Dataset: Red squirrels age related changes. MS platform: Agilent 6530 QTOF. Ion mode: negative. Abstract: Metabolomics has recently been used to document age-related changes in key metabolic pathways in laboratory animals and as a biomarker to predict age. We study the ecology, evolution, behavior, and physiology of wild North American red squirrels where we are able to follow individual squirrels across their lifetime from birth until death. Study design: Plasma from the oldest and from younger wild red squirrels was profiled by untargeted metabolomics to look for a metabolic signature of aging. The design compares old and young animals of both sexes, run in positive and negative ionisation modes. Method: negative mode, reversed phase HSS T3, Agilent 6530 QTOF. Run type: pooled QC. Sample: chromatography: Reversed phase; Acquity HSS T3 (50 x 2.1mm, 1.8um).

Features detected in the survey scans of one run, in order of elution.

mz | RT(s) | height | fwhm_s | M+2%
348.948 | 1537 | 1.3e3 | 6 | -
362.945 | 1537 | 2.4e3 | 11 | -
136.894 | 1537 | 2.4e3 | 10 | -
914.571 | 1537 | 1.9e3 | 19 | -
153.868 | 1537 | 1.9e3 | 8 | -
597.304 | 1538 | 1.7e3 | 11 | -
898.579 | 1539 | 2.1e3 | 7 | -
976.582 | 1539 | 2.0e3 | 4 | -
927.560 | 1539 | 1.5e3 | 5 | -
908.601 | 1539 | 6.5e3 | 4 | 20
710.504 | 1539 | 1.6e3 | 4 | -
970.568 | 1539 | 1.4e3 | 4 | -
624.558 | 1540 | 7.3e3 | 5 | 11
614.529 | 1540 | 5.4e3 | 5 | 39
651.476 | 1540 | 3.7e3 | 7 | 50
888.540 | 1540 | 1.5e3 | 5 | -
820.551 | 1541 | 6.9e3 | 5 | -
661.504 | 1541 | 2.4e3 | 6 | -
829.643 | 1541 | 3.1e3 | 6 | -
102.943 | 1541 | 1.7e3 | 4 | -
852.486 | 1542 | 3.0e3 | 5 | 21
788.559 | 1542 | 1.4e3 | 6 | 23
802.573 | 1542 | 1.5e3 | 5 | -
918.553 | 1543 | 4.6e3 | 10 | 30
904.543 | 1543 | 1.7e3 | 10 | -
990.752 | 1543 | 1.5e3 | 8 | 30
714.546 | 1544 | 1.4e3 | 5 | -
794.569 | 1545 | 2.5e3 | 5 | -
812.531 | 1545 | 1.7e3 | 5 | -
812.540 | 1545 | 1.9e3 | 7 | -
882.622 | 1546 | 5.8e3 | 9 | 49
828.488 | 1546 | 2.9e3 | 6 | -
962.564 | 1546 | 1.7e3 | 10 | -
891.571 | 1546 | 1.7e3 | 16 | -
171.943 | 1546 | 1.3e3 | 16 | -
796.549 | 1547 | 6.9e3 | 5 | 15
767.602 | 1547 | 1.3e3 | 5 | -
864.539 | 1548 | 1.6e3 | 3 | -
786.520 | 1548 | 1.6e3 | 5 | -
968.581 | 1548 | 3.4e3 | 16 | 31
890.567 | 1549 | 2.5e3 | 16 | -
845.629 | 1549 | 2.5e3 | 7 | -
923.646 | 1549 | 3.2e3 | 5 | 23
701.493 | 1550 | 2.0e3 | 5 | -
866.627 | 1550 | 1.8e3 | 7 | -
892.566 | 1550 | 1.7e3 | 16 | -
805.638 | 1550 | 1.6e3 | 5 | -
764.559 | 1550 | 1.4e3 | 11 | -
847.623 | 1550 | 1.3e3 | 4 | -
962.560 | 1550 | 1.3e3 | 4 | -
830.595 | 1550 | 2.8e3 | 43 | -
102.943 | 1550 | 1.8e3 | 4 | -
958.555 | 1550 | 1.3e3 | 12 | -
820.586 | 1551 | 1.5e3 | 5 | -
778.574 | 1552 | 4.5e3 | 6 | 16
207.925 | 1552 | 2.0e3 | 5 | -
854.591 | 1552 | 1.7e3 | 13 | -
180.972 | 1552 | 1.5e3 | 27 | -
865.613 | 1552 | 1.4e3 | 6 | -
776.560 | 1555 | 5.7e3 | 5 | -
568.345 | 1555 | 4.7e3 | 6 | 15
807.614 | 1555 | 1.6e3 | 7 | -
818.645 | 1556 | 3.8e3 | 6 | -
885.628 | 1556 | 2.3e3 | 8 | -
844.564 | 1556 | 1.6e3 | 5 | -
164.922 | 1556 | 1.5e3 | 5 | -
627.475 | 1557 | 3.4e3 | 5 | 44
870.623 | 1557 | 2.5e3 | 14 | -
871.628 | 1558 | 1.5e3 | 14 | -
428.186 | 1558 | 1.5e3 | 17 | -
184.911 | 1558 | 1.3e3 | 14 | -
849.598 | 1559 | 3.5e3 | 14 | -
944.570 | 1559 | 2.9e3 | 14 | 36
770.570 | 1559 | 1.5e3 | 17 | -
994.596 | 1559 | 3.6e3 | 15 | -
850.597 | 1559 | 3.0e3 | 15 | 23
917.584 | 1559 | 1.6e3 | 15 | -
686.585 | 1560 | 1.7e3 | 6 | -
820.587 | 1560 | 1.4e3 | 2 | -
950.609 | 1561 | 4.2e3 | 5 | 19
872.596 | 1561 | 2.8e3 | 7 | 51
940.580 | 1562 | 1.5e3 | 8 | 68
854.598 | 1562 | 1.3e3 | 17 | -
171.947 | 1562 | 1.3e3 | 8 | -
192.928 | 1562 | 2.2e3 | 69 | -
820.599 | 1563 | 1.7e3 | 3 | -
173.956 | 1563 | 4.7e3 | 12 | -
362.946 | 1563 | 3.0e3 | 34 | -
102.942 | 1563 | 2.6e3 | 7 | -
197.808 | 1563 | 1.4e3 | 14 | -
209.920 | 1564 | 1.3e3 | 12 | -
843.647 | 1564 | 2.7e3 | 13 | -
677.491 | 1564 | 2.0e3 | 6 | 51
201.889 | 1564 | 1.8e3 | 23 | -
221.906 | 1565 | 1.7e3 | 4 | -
847.624 | 1565 | 1.7e3 | 6 | -
348.948 | 1565 | 1.6e3 | 13 | -
303.901 | 1565 | 1.3e3 | 7 | -
848.595 | 1566 | 6.6e3 | 15 | -
916.582 | 1566 | 2.9e3 | 16 | -
221.903 | 1566 | 1.4e3 | 20 | -
670.599 | 1566 | 3.0e3 | 6 | 19
866.628 | 1566 | 2.3e3 | 6 | 28
984.567 | 1566 | 1.9e3 | 14 | -
918.578 | 1566 | 1.6e3 | 15 | -
820.607 | 1566 | 1.3e3 | 7 | -
660.570 | 1567 | 4.6e3 | 6 | 46
828.649 | 1567 | 1.7e3 | 5 | -
818.626 | 1567 | 1.7e3 | 7 | -
914.595 | 1568 | 2.2e3 | 8 | -
847.610 | 1568 | 1.5e3 | 4 | -
226.978 | 1568 | 1.4e3 | 62 | -
756.548 | 1568 | 7.0e3 | 7 | -
778.576 | 1568 | 5.8e3 | 6 | 19
221.905 | 1568 | 1.3e3 | 3 | -
242.943 | 1569 | 1.4e3 | 51 | -
842.627 | 1570 | 3.5e3 | 11 | -
822.566 | 1570 | 2.3e3 | 7 | -
908.626 | 1570 | 1.3e3 | 7 | -
754.575 | 1572 | 6.7e3 | 7 | -
101.025 | 1572 | 2.4e3 | 33 | -
812.564 | 1572 | 1.5e3 | 12 | -
663.522 | 1572 | 4.1e3 | 6 | -
780.355 | 1572 | 1.5e3 | 7 | -
717.437 | 1573 | 1.5e3 | 6 | -
792.612 | 1574 | 2.7e3 | 7 | -
816.611 | 1574 | 1.5e3 | 12 | -
230.873 | 1574 | 1.3e3 | 4 | -
983.996 | 1575 | 1.5e3 | 2 | -
843.657 | 1575 | 2.8e3 | 5 | 33
289.919 | 1575 | 2.1e3 | 53 | -
278.874 | 1575 | 1.5e3 | 15 | -
728.560 | 1576 | 6.9e3 | 7 | 13
796.551 | 1576 | 2.0e3 | 7 | -
303.898 | 1576 | 1.5e3 | 23 | -
138.895 | 1577 | 2.0e3 | 104 | -
184.908 | 1577 | 1.4e3 | 29 | -
846.622 | 1577 | 5.7e3 | 8 | -
303.896 | 1577 | 1.9e3 | 5 | -
782.565 | 1577 | 1.7e3 | 6 | -
321.210 | 1577 | 1.6e3 | 17 | -
836.594 | 1577 | 1.5e3 | 9 | -
884.635 | 1578 | 2.1e3 | 28 | -
259.871 | 1580 | 1.4e3 | 14 | -
854.598 | 1581 | 1.4e3 | 4 | -
249.842 | 1581 | 1.3e3 | 8 | -
200.858 | 1582 | 2.2e3 | 13 | -
284.877 | 1583 | 1.9e3 | 10 | -
230.871 | 1583 | 2.1e3 | 11 | -
164.924 | 1583 | 1.7e3 | 16 | -
226.978 | 1583 | 1.4e3 | 130 | -
191.861 | 1584 | 1.3e3 | 5 | -
102.941 | 1585 | 3.2e3 | 35 | -
115.921 | 1585 | 2.6e3 | 88 | -
812.570 | 1586 | 1.7e3 | 5 | -
182.900 | 1586 | 1.7e3 | 59 | -
278.875 | 1586 | 1.4e3 | 26 | -
819.632 | 1587 | 3.6e3 | 8 | -
101.025 | 1587 | 2.3e3 | 5 | -
808.600 | 1587 | 1.7e3 | 7 | -
164.920 | 1587 | 1.7e3 | 11 | -
173.956 | 1588 | 4.1e3 | 17 | -
155.866 | 1588 | 1.9e3 | 93 | -
818.629 | 1588 | 6.3e3 | 8 | -
917.605 | 1588 | 3.2e3 | 8 | -
886.619 | 1588 | 2.0e3 | 9 | 24
868.641 | 1588 | 1.4e3 | 8 | 29
899.649 | 1589 | 8.1e3 | 7 | 19
821.632 | 1589 | 7.6e3 | 8 | 42
967.634 | 1589 | 3.2e3 | 8 | -
985.593 | 1589 | 1.3e3 | 9 | -
889.620 | 1590 | 3.2e3 | 7 | 40
798.565 | 1590 | 2.7e3 | 7 | -
957.604 | 1590 | 1.8e3 | 9 | 54
428.187 | 1590 | 1.3e3 | 17 | -
780.590 | 1590 | 2.5e3 | 7 | 22
352.918 | 1593 | 1.7e3 | 66 | -
654.561 | 1593 | 1.7e3 | 6 | -
303.899 | 1593 | 1.6e3 | 36 | -
348.948 | 1593 | 1.5e3 | 15 | -
184.907 | 1594 | 1.5e3 | 9 | -
750.536 | 1594 | 2.0e3 | 7 | -
778.577 | 1595 | 1.4e3 | 7 | -
834.625 | 1595 | 6.1e3 | 8 | 18
902.611 | 1595 | 1.9e3 | 7 | -
203.972 | 1596 | 2.4e3 | 19 | -
824.602 | 1596 | 1.4e3 | 8 | -
943.622 | 1597 | 2.8e3 | 7 | 31
915.634 | 1597 | 2.6e3 | 7 | 65
925.663 | 1597 | 7.6e3 | 7 | 19
847.647 | 1597 | 6.5e3 | 8 | 45
993.651 | 1597 | 3.1e3 | 8 | 21
983.621 | 1597 | 1.5e3 | 9 | 59
348.954 | 1597 | 1.3e3 | 9 | -
630.560 | 1598 | 4.6e3 | 5 | 41
726.535 | 1598 | 4.6e3 | 6 | 22
640.590 | 1598 | 2.0e3 | 5 | -
703.508 | 1598 | 1.3e3 | 6 | -
207.923 | 1599 | 2.9e3 | 34 | -
832.645 | 1599 | 1.7e3 | 11 | -
184.908 | 1600 | 1.7e3 | 21 | -
159.950 | 1600 | 2.0e3 | 5 | -
971.660 | 1600 | 2.0e3 | 6 | -
776.551 | 1602 | 2.1e3 | 6 | -
830.592 | 1602 | 1.5e3 | 61 | -
684.616 | 1603 | 4.7e3 | 7 | -
872.636 | 1603 | 1.5e3 | 8 | -
680.575 | 1603 | 1.4e3 | 6 | -
768.565 | 1603 | 1.7e3 | 8 | -
230.873 | 1604 | 1.9e3 | 13 | -
164.922 | 1605 | 1.6e3 | 7 | -
629.491 | 1606 | 2.3e3 | 6 | 47
284.879 | 1607 | 1.6e3 | 14 | -
242.944 | 1608 | 1.3e3 | 27 | -
928.627 | 1609 | 1.7e3 | 16 | -
861.642 | 1609 | 3.1e3 | 14 | -
362.948 | 1609 | 1.6e3 | 3 | -
884.641 | 1609 | 1.4e3 | 7 | 31
850.612 | 1610 | 1.7e3 | 14 | -
738.534 | 1610 | 4.3e3 | 7 | 23
642.560 | 1610 | 3.2e3 | 7 | 44
230.870 | 1610 | 1.9e3 | 4 | -
860.640 | 1611 | 6.1e3 | 12 | -
652.590 | 1611 | 1.7e3 | 7 | -
174.882 | 1611 | 1.3e3 | 12 | -
780.591 | 1612 | 2.3e3 | 7 | -
173.930 | 1613 | 5.2e3 | 9 | -
929.621 | 1613 | 1.3e3 | 23 | -
201.887 | 1614 | 1.7e3 | 20 | -
796.577 | 1614 | 8.3e3 | 6 | 26
700.602 | 1614 | 2.4e3 | 6 | 55
710.629 | 1614 | 1.4e3 | 6 | 34
242.943 | 1614 | 1.4e3 | 56 | -
844.643 | 1616 | 1.7e3 | 10 | -
249.843 | 1617 | 1.3e3 | 32 | -
188.903 | 1617 | 1.6e3 | 38 | -
756.592 | 1618 | 2.6e3 | 7 | 15
164.920 | 1620 | 1.6e3 | 5 | -
132.941 | 1621 | 5.0e3 | 208 | -
102.940 | 1621 | 3.6e3 | 7 | -
284.879 | 1621 | 2.1e3 | 12 | -
259.872 | 1621 | 1.7e3 | 65 | -
164.923 | 1624 | 1.8e3 | 11 | -
665.536 | 1625 | 2.4e3 | 6 | -
655.508 | 1626 | 7.0e3 | 6 | 38
201.885 | 1628 | 1.5e3 | 7 | -
914.665 | 1629 | 2.3e3 | 9 | -
352.915 | 1629 | 1.3e3 | 8 | -
835.647 | 1629 | 3.9e3 | 9 | -
903.634 | 1629 | 1.7e3 | 9 | -
188.902 | 1630 | 1.5e3 | 16 | -
184.907 | 1630 | 1.3e3 | 7 | -
913.662 | 1630 | 4.2e3 | 8 | -
981.649 | 1630 | 2.1e3 | 8 | 29
102.941 | 1631 | 3.1e3 | 5 | -
837.647 | 1631 | 2.0e3 | 9 | -
164.919 | 1631 | 1.8e3 | 4 | -
362.946 | 1631 | 1.6e3 | 10 | -
173.928 | 1631 | 5.3e3 | 34 | -
159.947 | 1631 | 1.8e3 | 20 | -
931.621 | 1631 | 1.7e3 | 9 | -
201.888 | 1631 | 1.5e3 | 9 | -
583.281 | 1634 | 1.3e3 | 99 | -
183.856 | 1635 | 1.8e3 | 77 | -
184.910 | 1636 | 1.6e3 | 15 | -
102.944 | 1639 | 2.6e3 | 4 | -
910.655 | 1639 | 4.7e3 | 8 | 24
978.643 | 1639 | 1.3e3 | 8 | 39
900.625 | 1641 | 1.5e3 | 9 | 42
102.940 | 1641 | 2.9e3 | 6 | -
201.884 | 1643 | 1.6e3 | 4 | -
207.924 | 1644 | 1.4e3 | 11 | -
284.878 | 1644 | 2.0e3 | 19 | -
201.885 | 1644 | 1.8e3 | 25 | -
188.905 | 1645 | 1.5e3 | 4 | -
248.961 | 1646 | 2.7e3 | 77 | -
954.640 | 1646 | 1.8e3 | 9 | 30
132.870 | 1647 | 1.7e3 | 100 | -
846.663 | 1647 | 1.6e3 | 5 | -
942.636 | 1647 | 1.3e3 | 9 | -
688.601 | 1647 | 3.7e3 | 7 | 42
188.902 | 1647 | 1.7e3 | 20 | -
886.655 | 1648 | 6.3e3 | 9 | -
698.631 | 1648 | 2.3e3 | 8 | -
199.851 | 1651 | 1.4e3 | 12 | -
184.909 | 1651 | 1.3e3 | 14 | -
174.881 | 1654 | 1.3e3 | 11 | -
750.555 | 1655 | 1.4e3 | 7 | -
207.923 | 1657 | 1.3e3 | 17 | -
912.670 | 1658 | 1.4e3 | 10 | -
201.879 | 1659 | 1.3e3 | 3 | -
249.844 | 1661 | 1.3e3 | 102 | -
230.871 | 1662 | 3.0e3 | 45 | -
284.877 | 1664 | 2.4e3 | 30 | -
201.883 | 1664 | 1.3e3 | 4 | -
102.934 | 1666 | 3.3e3 | 3 | -
102.954 | 1666 | 2.5e3 | 3 | -
778.567 | 1667 | 9.6e3 | 7 | 25
682.591 | 1667 | 4.6e3 | 7 | 48
692.620 | 1667 | 4.0e3 | 7 | 14
174.881 | 1668 | 1.4e3 | 12 | -
199.852 | 1668 | 1.3e3 | 19 | -
201.880 | 1669 | 1.3e3 | 6 | -
201.886 | 1673 | 1.5e3 | 4 | -
138.893 | 1675 | 1.4e3 | 3 | -
996.668 | 1677 | 1.5e3 | 10 | -
192.927 | 1677 | 1.4e3 | 57 | -
849.662 | 1678 | 4.7e3 | 10 | 48
207.924 | 1678 | 1.8e3 | 16 | -
203.972 | 1678 | 1.7e3 | 10 | -
132.869 | 1678 | 1.6e3 | 28 | -
945.636 | 1678 | 1.6e3 | 10 | 28
927.677 | 1678 | 4.7e3 | 9 | 20
995.665 | 1678 | 2.2e3 | 9 | -
917.650 | 1678 | 1.9e3 | 10 | 62
159.947 | 1678 | 1.8e3 | 12 | -
362.946 | 1678 | 1.6e3 | 8 | -
138.895 | 1679 | 1.8e3 | 27 | -
184.908 | 1680 | 1.3e3 | 13 | -
242.943 | 1680 | 1.3e3 | 26 | -
164.923 | 1681 | 2.2e3 | 49 | -
201.889 | 1681 | 2.0e3 | 10 | -
201.886 | 1685 | 1.4e3 | 16 | -
231.929 | 1686 | 1.3e3 | 6 | -
102.944 | 1687 | 2.9e3 | 22 | -
778.568 | 1688 | 1.6e3 | 8 | 27
230.871 | 1689 | 2.5e3 | 31 | -
164.924 | 1691 | 1.9e3 | 12 | -
754.567 | 1692 | 5.0e3 | 8 | -
658.593 | 1692 | 2.1e3 | 8 | 47
259.872 | 1692 | 1.6e3 | 59 | -
668.622 | 1692 | 1.5e3 | 7 | -
101.025 | 1694 | 2.6e3 | 7 | -
188.903 | 1695 | 1.6e3 | 109 | -
183.856 | 1698 | 1.6e3 | 32 | -
702.618 | 1701 | 3.7e3 | 8 | 45
712.647 | 1701 | 2.5e3 | 8 | -
164.922 | 1702 | 1.8e3 | 9 | -
199.849 | 1704 | 1.3e3 | 4 | -
173.930 | 1707 | 3.3e3 | 3 | -
780.583 | 1707 | 1.4e3 | 8 | -
184.909 | 1708 | 1.3e3 | 13 | -
680.620 | 1709 | 6.3e3 | 9 | -
201.887 | 1710 | 1.5e3 | 11 | -
672.591 | 1710 | 3.9e3 | 8 | 10
132.869 | 1714 | 1.8e3 | 54 | -
218.959 | 1717 | 1.8e3 | 24 | -
493.335 | 1718 | 1.3e3 | 30 | -
201.881 | 1719 | 1.3e3 | 8 | -
138.894 | 1721 | 1.4e3 | 31 | -
183.856 | 1722 | 1.5e3 | 54 | -
259.870 | 1723 | 1.3e3 | 5 | -
230.871 | 1723 | 2.6e3 | 52 | -
102.945 | 1726 | 2.7e3 | 14 | -
242.944 | 1726 | 1.4e3 | 36 | -
738.509 | 1727 | 1.3e3 | 34 | -
810.530 | 1728 | 4.5e3 | 17 | -
242.941 | 1729 | 1.3e3 | 7 | -
164.924 | 1733 | 2.1e3 | 12 | -
174.881 | 1738 | 1.3e3 | 21 | -
786.529 | 1740 | 2.1e3 | 15 | -
226.978 | 1741 | 1.7e3 | 81 | -
132.869 | 1743 | 1.6e3 | 23 | -
226.976 | 1746 | 1.3e3 | 6 | -
938.686 | 1748 | 1.7e3 | 12 | -
199.851 | 1749 | 1.4e3 | 15 | -
102.946 | 1753 | 2.7e3 | 8 | -
201.886 | 1753 | 1.7e3 | 52 | -
769.582 | 1753 | 1.4e3 | 7 | -
248.961 | 1753 | 3.0e3 | 75 | -
768.582 | 1755 | 1.9e3 | 9 | -
914.685 | 1758 | 2.3e3 | 12 | -
915.689 | 1760 | 1.6e3 | 13 | -
164.926 | 1761 | 2.1e3 | 6 | -
102.943 | 1762 | 2.7e3 | 4 | -
164.925 | 1766 | 2.3e3 | 30 | -
230.872 | 1770 | 2.0e3 | 30 | -
687.608 | 1773 | 2.5e3 | 9 | -
694.636 | 1774 | 9.0e3 | 9 | 14
778.584 | 1774 | 1.4e3 | 7 | -
102.946 | 1775 | 2.8e3 | 10 | -
180.973 | 1776 | 1.5e3 | 217 | -
180.974 | 1787 | 1.3e3 | 3 | -
